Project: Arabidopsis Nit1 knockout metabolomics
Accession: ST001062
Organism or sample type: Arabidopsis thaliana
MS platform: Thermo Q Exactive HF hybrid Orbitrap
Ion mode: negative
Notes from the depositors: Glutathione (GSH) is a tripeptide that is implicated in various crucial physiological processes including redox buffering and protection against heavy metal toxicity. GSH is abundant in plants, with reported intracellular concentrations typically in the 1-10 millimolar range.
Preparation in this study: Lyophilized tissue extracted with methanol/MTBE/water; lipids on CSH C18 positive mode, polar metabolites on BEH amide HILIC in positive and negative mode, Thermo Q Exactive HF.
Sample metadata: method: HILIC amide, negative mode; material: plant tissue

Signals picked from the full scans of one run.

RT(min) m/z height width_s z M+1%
1.61 345.0578 2.9e5 2 - -
1.61 235.0206 2.4e5 4 - -
1.61 61.9870 2.7e6 2 - -
1.61 195.8103 6.7e5 10 - -
1.61 415.0740 6.2e5 4 1 17
1.61 169.0399 4.7e5 5 1 10
1.61 185.0172 2.6e5 5 1 15
1.61 442.0929 2.5e5 4 1 17
1.62 425.1028 1.9e6 4 1 20
1.62 283.9816 1.7e6 9 1 7
1.62 463.0588 8.2e5 3 1 20
1.62 188.8969 5.3e5 8 - -
1.62 99.0075 4.0e5 8 1 7
1.62 255.9866 3.5e5 4 - -
1.62 256.9707 3.3e5 15 1 5
1.62 204.8710 2.2e5 8 - -
1.63 184.0608 6.8e5 4 1 9
1.63 340.0595 4.4e5 8 1 17
1.63 101.0232 4.0e5 6 - -
1.63 190.8939 3.3e5 8 - -
1.64 167.8358 2.9e5 2 - -
1.64 169.8332 2.6e5 3 - -
1.65 388.0444 9.0e5 5 1 16
1.65 121.9119 2.6e5 2 - -
1.65 136.8619 2.6e6 3 - -
1.65 180.9228 1.2e6 3 1 4
1.65 236.7588 8.4e5 2 - -
1.65 350.0883 7.9e5 4 1 22
1.65 123.9009 6.5e5 3 - -
1.65 244.0614 6.1e5 4 1 11
1.65 180.8519 5.9e5 2 - -
1.65 182.8493 5.3e5 2 - -
1.65 304.0829 3.8e5 4 1 19
1.65 197.8677 2.8e5 2 - -
1.65 367.0785 2.6e5 5 - -
1.65 146.9615 2.3e5 2 - -
1.65 330.6626 2.2e5 2 - -
1.65 125.8989 2.2e5 4 - -
1.65 93.0445 2.1e5 1 - -
1.65 255.7704 2.1e5 2 - -
1.65 280.8198 2.0e5 2 - -
1.66 232.7637 3.5e6 2 - -
1.66 234.7613 2.4e6 2 - -
1.66 98.9056 2.1e6 2 - -
1.66 230.7661 2.0e6 2 - -
1.66 108.9344 1.1e6 2 - -
1.66 223.7980 1.0e6 3 1 4
1.66 221.8002 8.1e5 3 - -
1.66 100.9038 6.8e5 2 - -
1.66 189.8368 6.7e5 2 - -
1.66 187.8388 6.3e5 2 - -
1.66 110.9326 5.7e5 2 - -
1.66 212.9017 4.9e5 2 - -
1.66 64.9445 4.9e5 2 - -
1.66 89.9398 4.1e5 3 - -
1.66 214.8995 3.8e5 2 - -
1.66 138.8591 3.7e5 3 - -
1.66 100.9025 3.3e5 2 - -
1.66 234.9339 3.3e5 2 - -
1.66 102.9008 3.2e5 2 - -
1.66 153.8775 3.2e5 2 - -
1.66 199.8660 2.7e5 2 - -
1.66 66.9426 2.6e5 2 - -
1.66 233.8272 2.6e5 2 - -
1.66 332.6602 2.5e5 2 - -
1.66 159.8859 2.5e5 3 - -
1.66 191.8345 2.5e5 2 - -
1.66 236.9317 2.3e5 2 - -
1.66 142.8956 2.2e5 2 - -
1.67 155.8731 7.5e5 4 - -
1.67 186.1129 4.8e5 13 1 11
1.67 157.8711 4.8e5 4 - -
1.67 285.0188 3.3e5 5 1 10
1.68 103.0388 2.2e6 3 1 4
1.68 159.0654 8.1e5 2 1 9
1.68 127.0026 3.7e5 24 - -
1.68 73.0282 2.6e5 3 - -
1.69 368.0811 9.7e5 4 1 19
1.69 190.0503 2.8e5 4 - -
1.69 451.0288 2.1e5 13 - -
1.71 84.9499 2.5e6 4 - -
1.71 129.0182 7.7e5 5 - -
1.71 93.0446 7.1e5 5 1 6
1.71 99.0075 4.3e5 3 - -
1.71 101.0232 4.2e5 10 - -
1.71 115.9195 4.0e5 3 - -
1.71 223.0280 3.1e5 3 - -
1.71 380.0989 3.0e5 4 1 24
1.72 100.9324 1.8e6 14 - -
1.72 404.0392 1.4e6 4 1 18
1.72 197.8074 8.1e5 16 - -
1.72 196.0246 5.6e5 3 1 10
1.72 195.8103 5.6e5 16 - -
1.72 144.9224 5.2e5 7 - -
1.72 116.9273 4.1e5 21 - -
1.72 171.0113 4.0e5 8 - -
1.72 199.8044 3.6e5 16 - -
1.72 399.0757 2.4e5 4 1 19
1.73 320.0777 3.2e6 5 1 17
1.73 260.0565 1.7e6 5 1 15
1.73 202.0504 4.4e5 4 1 12
1.73 276.0878 3.3e5 5 1 17
1.73 356.0545 8.3e5 4 1 16
1.73 383.0735 7.9e5 5 1 16
1.76 132.8668 7.4e5 5 - -
1.77 103.0388 8.5e5 3 1 5
1.77 179.0342 3.2e5 5 1 8
1.77 323.1349 5.4e5 3 1 15
1.77 112.9845 4.6e5 8 - -
1.78 71.0125 1.0e6 8 - -
1.78 115.9195 4.1e5 6 - -
1.79 191.0014 2.9e5 9 - -
1.80 231.0145 2.9e5 4 1 10
1.81 168.9901 4.7e5 7 - -
1.81 171.0655 2.4e5 4 - -
1.82 340.0895 1.5e6 4 1 14
1.82 223.0357 1.2e6 5 1 9
1.82 193.0170 6.6e5 9 1 7
1.82 99.0075 5.4e5 11 1 6
1.82 90.9847 3.5e5 3 - -
1.82 111.0076 2.8e5 18 - -
1.82 210.9825 2.5e5 11 - -
1.83 160.8411 3.9e5 14 - -
1.83 110.9568 3.9e5 7 - -
1.83 257.8192 2.2e5 15 - -
1.84 208.9854 7.0e5 12 - -
1.84 142.9976 5.0e5 10 1 6
1.84 305.0703 3.0e5 6 1 15
1.84 551.1778 2.5e5 8 1 27
1.85 101.0232 4.1e5 2 - -
1.85 591.1730 4.1e5 3 1 28
1.85 403.0440 3.9e5 4 1 18
1.85 255.8222 2.3e5 15 - -
1.86 132.8667 9.4e5 2 - -
1.86 226.9962 2.1e5 13 - -
1.86 145.0496 2.7e5 4 - -
1.87 61.9871 3.3e6 3 - -
1.87 162.8382 3.8e5 14 - -
1.87 111.0076 2.7e5 4 1 7
1.90 132.8667 1.5e6 2 - -
1.90 110.9746 1.3e6 5 - -
1.90 183.0059 7.2e5 3 1 5
1.90 166.0501 5.7e5 11 - -
1.90 114.9848 3.2e5 4 - -
1.90 376.0663 3.1e5 4 1 12
1.90 190.0503 2.7e5 6 - -
1.90 437.9881 2.4e5 9 1 12
1.90 163.0392 2.2e5 8 - -
1.91 129.0182 2.1e6 5 1 5
1.91 325.0787 1.7e6 4 1 13
1.91 361.0555 1.5e6 3 1 13
1.91 147.0289 1.1e6 6 1 5
1.91 195.0329 7.0e5 4 1 6
1.91 147.0475 6.0e5 3 1 6
1.91 309.1194 4.0e5 4 - -
1.91 74.9897 2.5e5 3 - -
1.92 187.8604 6.2e5 3 - -
1.92 112.9852 4.4e5 4 - -
1.92 189.8574 4.1e5 3 - -
1.94 132.8667 2.0e6 5 - -
1.94 134.8641 1.6e6 7 - -
1.94 403.0853 1.3e6 4 1 15
1.94 136.8620 6.2e5 7 - -
1.94 168.8862 2.4e5 4 - -
1.94 385.1142 2.2e5 5 1 27
1.94 214.8796 1.4e6 4 - -
1.94 216.8766 5.2e5 4 - -
1.94 134.8936 3.6e5 9 - -
1.94 256.0133 2.6e5 4 - -
1.96 193.0347 3.4e6 6 1 8
1.96 301.1195 7.4e5 5 1 19
1.96 324.0573 2.9e5 6 - -
1.97 364.1153 1.4e6 5 1 17
1.97 294.0470 3.4e5 5 - -
1.97 223.8721 2.9e5 7 - -
1.97 129.0182 1.2e6 6 - -
1.97 248.9218 4.4e5 8 - -
1.97 221.8743 3.9e5 7 - -
1.97 371.0591 3.2e5 6 - -
1.99 236.0046 1.4e6 10 1 9
2.00 263.0158 2.9e6 9 1 8
2.00 210.0251 2.6e6 8 - -
2.00 128.0342 1.7e6 10 - -
2.00 430.0628 6.2e5 8 - -
2.00 165.0184 5.8e5 14 - -
2.00 367.0783 5.8e5 9 1 27
2.00 444.0784 5.5e5 5 - -
2.00 383.0737 4.7e5 4 1 21
2.00 402.0713 2.9e5 6 - -
2.00 852.2587 2.6e5 5 1 49
2.01 191.0191 6.2e5 31 - -
2.01 327.0140 2.1e5 3 - -
2.01 61.4001 2.1e5 5 - -
2.02 91.0024 1.6e6 3 - -
2.02 62.9840 1.2e6 4 - -
2.02 101.0232 6.2e5 3 - -
2.03 119.0338 2.1e5 4 - -
2.04 442.0928 2.0e6 3 1 18
2.04 463.1462 1.1e6 4 1 18
2.04 385.0749 8.8e5 5 - -
